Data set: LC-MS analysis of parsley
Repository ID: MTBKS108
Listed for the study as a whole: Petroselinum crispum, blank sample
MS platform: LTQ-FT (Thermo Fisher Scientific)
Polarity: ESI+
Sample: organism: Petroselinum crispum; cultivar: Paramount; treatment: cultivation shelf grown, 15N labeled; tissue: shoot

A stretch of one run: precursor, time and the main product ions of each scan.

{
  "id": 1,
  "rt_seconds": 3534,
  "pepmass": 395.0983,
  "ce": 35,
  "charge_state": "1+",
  "data": [[119.011, 4.2], [126.928, 5.4], [146.908, 100.0], [165.020, 4.5], [213.001, 2.9], [231.005, 23.7], [255.091, 2.3], [272.941, 2.6], [291.169, 7.5], [377.197, 14.9]]
}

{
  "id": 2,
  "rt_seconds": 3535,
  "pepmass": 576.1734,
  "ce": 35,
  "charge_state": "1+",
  "data": [[359.383, 10.2], [395.037, 100.0], [413.213, 6.8], [438.176, 8.7], [441.457, 7.9], [443.266, 6.8], [513.468, 13.2], [531.369, 9.1], [541.218, 12.8], [547.523, 6.4], [557.322, 69.6], [558.367, 41.7], [559.291, 21.2], [566.594, 14.7]]
}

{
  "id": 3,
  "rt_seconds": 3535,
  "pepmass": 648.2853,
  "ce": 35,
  "data": [[481.331, 5.4], [482.324, 2.7], [492.249, 3.1], [493.287, 3.9], [494.300, 4.7], [523.383, 3.2], [524.351, 16.0], [525.309, 77.2], [526.303, 22.1], [598.448, 2.9], [615.279, 53.5], [616.296, 100.0]]
}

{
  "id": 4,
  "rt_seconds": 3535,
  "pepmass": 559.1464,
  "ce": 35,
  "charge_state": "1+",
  "data": [[357.118, 13.3], [360.241, 12.6], [367.249, 12.7], [466.293, 12.6], [478.149, 21.1], [479.012, 23.9], [485.511, 15.3], [513.573, 15.2], [528.505, 26.3], [535.476, 15.9], [536.625, 19.9], [541.335, 100.0], [542.380, 44.1], [550.482, 42.4]]
}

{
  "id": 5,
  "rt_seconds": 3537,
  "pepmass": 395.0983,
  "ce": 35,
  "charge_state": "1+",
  "data": [[118.972, 4.2], [126.937, 6.6], [146.912, 100.0], [164.999, 3.1], [213.043, 5.3], [231.068, 21.4], [273.153, 4.0], [291.190, 6.3], [377.134, 18.8]]
}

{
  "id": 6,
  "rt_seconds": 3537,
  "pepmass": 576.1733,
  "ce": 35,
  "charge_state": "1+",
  "data": [[271.149, 15.3], [309.307, 9.6], [313.265, 11.1], [395.253, 100.0], [421.370, 9.6], [456.014, 13.5], [494.508, 9.6], [513.339, 24.9], [531.642, 16.8], [539.581, 25.4], [557.332, 66.8], [558.310, 61.6], [558.986, 51.6], [567.045, 10.6]]
}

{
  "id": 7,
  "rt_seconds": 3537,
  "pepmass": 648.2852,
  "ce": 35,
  "data": [[450.305, 2.5], [481.326, 6.2], [482.316, 2.4], [492.298, 3.6], [493.286, 3.9], [494.296, 5.6], [523.613, 5.5], [524.344, 16.7], [525.352, 95.2], [526.347, 20.7], [598.453, 3.0], [615.312, 45.2], [616.291, 100.0], [629.351, 2.6]]
}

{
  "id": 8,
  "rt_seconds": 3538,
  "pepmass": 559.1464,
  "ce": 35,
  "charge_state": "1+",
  "data": [[293.202, 14.1], [394.989, 15.1], [418.308, 18.3], [451.089, 16.4], [487.551, 16.9], [515.248, 15.5], [516.113, 19.0], [519.594, 17.7], [541.176, 100.0], [542.281, 41.2], [543.344, 21.9], [544.050, 15.5], [550.641, 12.0], [551.510, 24.1]]
}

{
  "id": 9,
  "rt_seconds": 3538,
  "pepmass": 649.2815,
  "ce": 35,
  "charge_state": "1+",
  "data": [[271.119, 32.8], [433.195, 2.0], [494.300, 3.0], [495.323, 2.2], [496.295, 5.6], [519.138, 22.8], [525.234, 4.2], [526.271, 16.5], [565.253, 2.1], [600.243, 2.7], [618.274, 100.0], [619.328, 19.1]]
}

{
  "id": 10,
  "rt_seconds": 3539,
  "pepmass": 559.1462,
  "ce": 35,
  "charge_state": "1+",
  "data": [[247.249, 17.9], [395.326, 29.5], [396.030, 32.3], [403.062, 17.1], [425.343, 38.7], [426.409, 18.8], [478.301, 40.3], [528.147, 17.0], [531.410, 27.8], [537.599, 16.2], [541.465, 100.0], [542.598, 56.3], [544.050, 21.6], [551.028, 34.3]]
}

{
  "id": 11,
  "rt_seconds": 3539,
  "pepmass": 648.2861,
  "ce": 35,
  "data": [[481.341, 5.5], [482.271, 2.8], [492.339, 2.9], [493.335, 3.5], [494.277, 5.6], [523.263, 3.2], [524.327, 20.6], [525.335, 94.1], [526.280, 29.0], [598.384, 3.4], [615.237, 35.2], [616.273, 100.0], [629.337, 2.6]]
}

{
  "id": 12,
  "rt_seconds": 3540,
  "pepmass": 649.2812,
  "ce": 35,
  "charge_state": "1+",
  "data": [[271.127, 43.4], [433.271, 2.0], [494.305, 3.0], [495.322, 2.5], [496.287, 5.7], [519.175, 28.9], [525.377, 6.3], [526.321, 18.4], [527.269, 2.8], [565.215, 2.6], [600.362, 2.1], [618.281, 100.0], [619.380, 19.6]]
}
